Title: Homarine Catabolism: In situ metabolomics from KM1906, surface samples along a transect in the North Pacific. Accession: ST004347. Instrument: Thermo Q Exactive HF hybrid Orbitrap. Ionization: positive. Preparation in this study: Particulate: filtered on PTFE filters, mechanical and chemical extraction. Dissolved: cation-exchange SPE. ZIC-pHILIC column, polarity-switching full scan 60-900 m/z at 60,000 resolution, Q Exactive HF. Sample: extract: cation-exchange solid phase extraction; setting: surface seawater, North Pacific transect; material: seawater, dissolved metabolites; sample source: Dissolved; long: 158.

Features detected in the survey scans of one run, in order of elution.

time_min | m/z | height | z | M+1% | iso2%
6.09 | 358.234 | 1.6e4 | - | - | -
6.10 | 164.136 | 3.0e4 | - | - | -
6.10 | 230.085 | 1.6e4 | - | - | -
6.10 | 185.117 | 1.6e4 | - | - | -
6.12 | 188.128 | 2.7e4 | - | - | -
6.12 | 183.102 | 1.8e4 | - | - | -
6.12 | 160.133 | 1.8e4 | - | - | -
6.13 | 230.248 | 5.6e4 | - | - | -
6.13 | 709.515 | 2.0e4 | - | - | -
6.13 | 202.217 | 1.8e4 | - | - | -
6.13 | 175.054 | 1.6e4 | - | - | -
6.13 | 182.102 | 1.6e4 | - | - | -
6.13 | 310.925 | 1.6e4 | - | - | -
6.17 | 100.040 | 1.7e4 | - | - | -
6.20 | 438.379 | 2.1e4 | - | - | -
6.20 | 197.129 | 1.8e4 | - | - | -
6.20 | 227.212 | 1.7e4 | - | - | -
6.20 | 278.203 | 1.7e4 | - | - | -
6.20 | 416.373 | 1.6e4 | - | - | -
6.20 | 275.278 | 1.5e4 | - | - | -
6.21 | 186.185 | 2.2e4 | - | - | -
6.21 | 273.254 | 1.9e4 | - | - | -
6.21 | 209.154 | 1.6e4 | - | - | -
6.21 | 121.029 | 1.5e4 | - | - | -
6.23 | 240.142 | 6.2e4 | - | - | -
6.23 | 343.295 | 5.0e4 | 1 | 27 | -
6.23 | 185.165 | 2.6e4 | - | - | -
6.23 | 110.060 | 2.0e4 | - | - | -
6.23 | 178.107 | 2.0e4 | - | - | -
6.23 | 428.276 | 1.8e4 | - | - | -
6.23 | 171.102 | 1.6e4 | - | - | -
6.25 | 334.310 | 2.0e4 | - | - | -
6.25 | 213.113 | 1.6e4 | - | - | -
6.25 | 271.166 | 1.6e4 | - | - | -
6.25 | 256.059 | 1.5e4 | - | - | -
6.28 | 225.033 | 3.0e4 | - | - | -
6.28 | 360.181 | 2.6e4 | - | - | -
6.28 | 181.014 | 2.4e4 | - | - | -
6.28 | 202.144 | 1.7e4 | - | - | -
6.28 | 88.096 | 1.6e4 | - | - | -
6.28 | 211.097 | 1.6e4 | - | - | -
6.28 | 140.082 | 1.6e4 | - | - | -
6.28 | 117.066 | 1.5e4 | - | - | -
6.28 | 105.070 | 1.5e4 | - | - | -
6.29 | 211.108 | 7.6e4 | - | - | -
6.29 | 112.076 | 7.1e4 | - | - | -
6.29 | 150.027 | 3.2e4 | - | - | -
6.29 | 371.327 | 1.9e4 | - | - | -
6.29 | 188.092 | 1.8e4 | - | - | -
6.29 | 112.112 | 1.7e4 | - | - | -
6.29 | 246.243 | 1.6e4 | - | - | -
6.29 | 432.238 | 1.5e4 | - | - | -
6.31 | 262.144 | 2.4e4 | - | - | -
6.31 | 322.910 | 1.8e4 | - | - | -
6.31 | 210.028 | 1.7e4 | - | - | -
6.34 | 394.353 | 1.7e4 | - | - | -
6.34 | 88.022 | 1.5e4 | - | - | -
6.34 | 240.232 | 1.5e4 | - | - | -
6.34 | 164.971 | 1.5e4 | - | - | -
6.36 | 207.018 | 5.4e4 | - | - | -
6.36 | 315.301 | 5.0e4 | - | - | -
6.36 | 126.055 | 2.0e4 | - | - | -
6.37 | 125.090 | 5.4e4 | - | - | -
6.37 | 244.264 | 2.8e4 | - | - | -
6.37 | 142.004 | 1.6e4 | - | - | -
6.39 | 132.121 | 2.0e4 | - | - | -
6.39 | 160.023 | 1.5e4 | - | - | -
6.39 | 161.092 | 1.5e4 | - | - | -
6.40 | 148.039 | 3.7e4 | - | - | -
6.42 | 275.175 | 1.7e4 | - | - | -
6.43 | 416.374 | 1.6e4 | - | - | -
6.45 | 156.102 | 1.9e4 | - | - | -
6.45 | 319.055 | 1.6e4 | - | - | -
6.47 | 143.081 | 1.6e4 | - | - | -
6.48 | 239.128 | 1.7e4 | - | - | -
6.50 | 188.032 | 4.2e4 | - | - | -
6.50 | 186.149 | 1.6e4 | - | - | -
6.53 | 227.201 | 1.5e4 | - | - | -
6.54 | 111.081 | 1.9e4 | - | - | -
6.56 | 213.114 | 1.8e4 | - | - | -
6.56 | 111.044 | 1.6e4 | - | - | -
6.56 | 82.066 | 1.5e4 | - | - | -
6.57 | 399.395 | 3.3e4 | - | - | -
6.57 | 142.086 | 2.0e4 | - | - | -
6.57 | 149.117 | 1.9e4 | - | - | -
6.59 | 356.280 | 1.9e4 | - | - | -
6.59 | 251.223 | 1.8e4 | - | - | -
6.59 | 447.347 | 1.5e4 | - | - | -
6.61 | 196.108 | 3.7e4 | - | - | -
6.61 | 160.097 | 1.9e4 | - | - | -
6.61 | 109.065 | 1.5e4 | - | - | -
6.62 | 185.154 | 1.6e4 | - | - | -
6.64 | 269.057 | 3.6e4 | - | - | -
6.64 | 285.973 | 2.6e4 | - | - | -
6.64 | 141.066 | 1.9e4 | - | - | -
6.64 | 143.107 | 1.8e4 | - | - | -
6.64 | 482.405 | 1.6e4 | - | - | -
6.64 | 174.185 | 1.6e4 | - | - | -
6.65 | 114.055 | 2.4e4 | - | - | -
6.65 | 330.264 | 2.1e4 | - | - | -
6.65 | 230.085 | 2.0e4 | - | - | -
6.65 | 225.134 | 1.9e4 | - | - | -
6.65 | 124.112 | 1.6e4 | - | - | -
6.65 | 138.091 | 1.5e4 | - | - | -
6.67 | 117.139 | 1.9e4 | - | - | -
6.67 | 196.080 | 1.7e4 | - | - | -
6.67 | 358.233 | 1.6e4 | - | - | -
6.68 | 457.069 | 2.9e4 | - | - | -
6.68 | 226.211 | 2.2e4 | - | - | -
6.73 | 244.118 | 1.9e4 | - | - | -
6.73 | 122.071 | 1.8e4 | - | - | -
6.75 | 215.088 | 3.2e4 | - | - | -
6.75 | 132.066 | 1.7e4 | - | - | -
6.75 | 136.112 | 1.6e4 | - | - | -
6.75 | 153.127 | 1.5e4 | - | - | -
6.76 | 84.058 | 2.9e4 | - | - | -
6.78 | 468.972 | 2.0e4 | - | - | -
6.78 | 180.982 | 1.8e4 | - | - | -
6.79 | 154.050 | 2.9e4 | - | - | -
6.79 | 680.480 | 2.2e4 | - | - | -
6.79 | 284.295 | 1.8e4 | - | - | -
6.79 | 432.238 | 1.7e4 | - | - | -
6.81 | 144.102 | 6.5e4 | - | - | -
6.81 | 154.086 | 3.1e4 | - | - | -
6.81 | 120.056 | 2.4e4 | - | - | -
6.81 | 106.065 | 1.6e4 | - | - | -
6.81 | 182.027 | 1.6e4 | - | - | -
6.81 | 184.108 | 1.6e4 | - | - | -
6.82 | 104.107 | 1.9e4 | - | - | -
6.82 | 339.088 | 1.6e4 | - | - | -
6.84 | 137.107 | 1.9e4 | - | - | -
6.84 | 262.238 | 1.6e4 | - | - | -
6.84 | 139.075 | 1.5e4 | - | - | -
6.86 | 162.112 | 3.5e4 | - | - | -
6.86 | 69.045 | 2.7e4 | - | - | -
6.86 | 98.091 | 2.7e4 | - | - | -
6.86 | 211.096 | 2.0e4 | - | - | -
6.87 | 172.097 | 4.2e4 | - | - | -
6.87 | 319.055 | 1.7e4 | - | - | -
6.87 | 218.211 | 1.5e4 | - | - | -
6.89 | 118.052 | 6.7e4 | - | - | -
6.89 | 133.105 | 3.1e4 | - | - | -
6.89 | 227.200 | 1.8e4 | - | - | -
6.89 | 183.102 | 1.8e4 | - | - | -
6.89 | 246.134 | 1.7e4 | - | - | -
6.90 | 275.175 | 1.7e4 | - | - | -
6.92 | 216.096 | 3.2e4 | - | - | -
6.92 | 230.065 | 1.6e4 | - | - | -
6.92 | 396.395 | 1.5e4 | - | - | -
6.93 | 77.080 | 3.2e4 | - | - | -
6.93 | 200.968 | 1.8e4 | - | - | -
6.93 | 242.158 | 1.5e4 | - | - | -
6.93 | 146.081 | 1.5e4 | - | - | -
6.95 | 183.149 | 2.1e4 | - | - | -
6.95 | 113.048 | 1.9e4 | - | - | -
6.95 | 230.085 | 1.5e4 | - | - | -
6.96 | 128.070 | 2.5e4 | - | - | -
6.96 | 170.154 | 2.0e4 | - | - | -
6.96 | 228.123 | 1.7e4 | - | - | -
6.96 | 170.118 | 1.5e4 | - | - | -
6.98 | 216.066 | 2.7e4 | - | - | -
6.98 | 165.139 | 2.4e4 | - | - | -
6.98 | 112.112 | 1.8e4 | - | - | -
6.98 | 202.144 | 1.7e4 | - | - | -
6.98 | 227.212 | 1.6e4 | - | - | -
6.99 | 147.080 | 2.5e4 | - | - | -
6.99 | 211.169 | 1.8e4 | - | - | -
6.99 | 164.067 | 1.5e4 | - | - | -
7.01 | 98.091 | 3.8e4 | - | - | -
7.01 | 136.076 | 2.1e4 | - | - | -
7.01 | 124.039 | 1.5e4 | - | - | -
7.01 | 174.185 | 1.5e4 | - | - | -
7.03 | 99.025 | 2.2e4 | - | - | -
7.03 | 128.144 | 1.5e4 | - | - | -
7.03 | 127.112 | 1.5e4 | - | - | -
7.04 | 178.123 | 2.5e4 | - | - | -
7.04 | 158.081 | 2.3e4 | - | - | -
7.04 | 264.159 | 1.9e4 | - | - | -
7.04 | 157.170 | 1.8e4 | - | - | -
7.04 | 438.379 | 1.7e4 | - | - | -
7.04 | 103.051 | 1.6e4 | - | - | -
7.04 | 338.056 | 1.6e4 | - | - | -
7.04 | 179.064 | 1.6e4 | - | - | -
7.04 | 216.123 | 1.5e4 | - | - | -
7.06 | 157.097 | 5.8e4 | - | - | -
7.06 | 172.152 | 4.0e4 | - | - | -
7.06 | 198.149 | 2.1e4 | - | - | -
7.06 | 313.176 | 2.1e4 | - | - | -
7.06 | 192.123 | 2.1e4 | - | - | -
7.06 | 556.843 | 1.7e4 | - | - | -
7.06 | 202.107 | 1.6e4 | - | - | -
7.07 | 228.092 | 6.6e4 | - | - | -
7.07 | 230.916 | 2.0e4 | - | - | -
7.07 | 142.004 | 1.9e4 | - | - | -
7.07 | 146.081 | 1.8e4 | - | - | -
7.07 | 284.295 | 1.6e4 | - | - | -
7.07 | 322.910 | 1.6e4 | - | - | -
7.09 | 184.072 | 1.6e4 | - | - | -
7.10 | 108.081 | 3.7e4 | - | - | -
7.10 | 401.887 | 2.5e4 | - | - | -
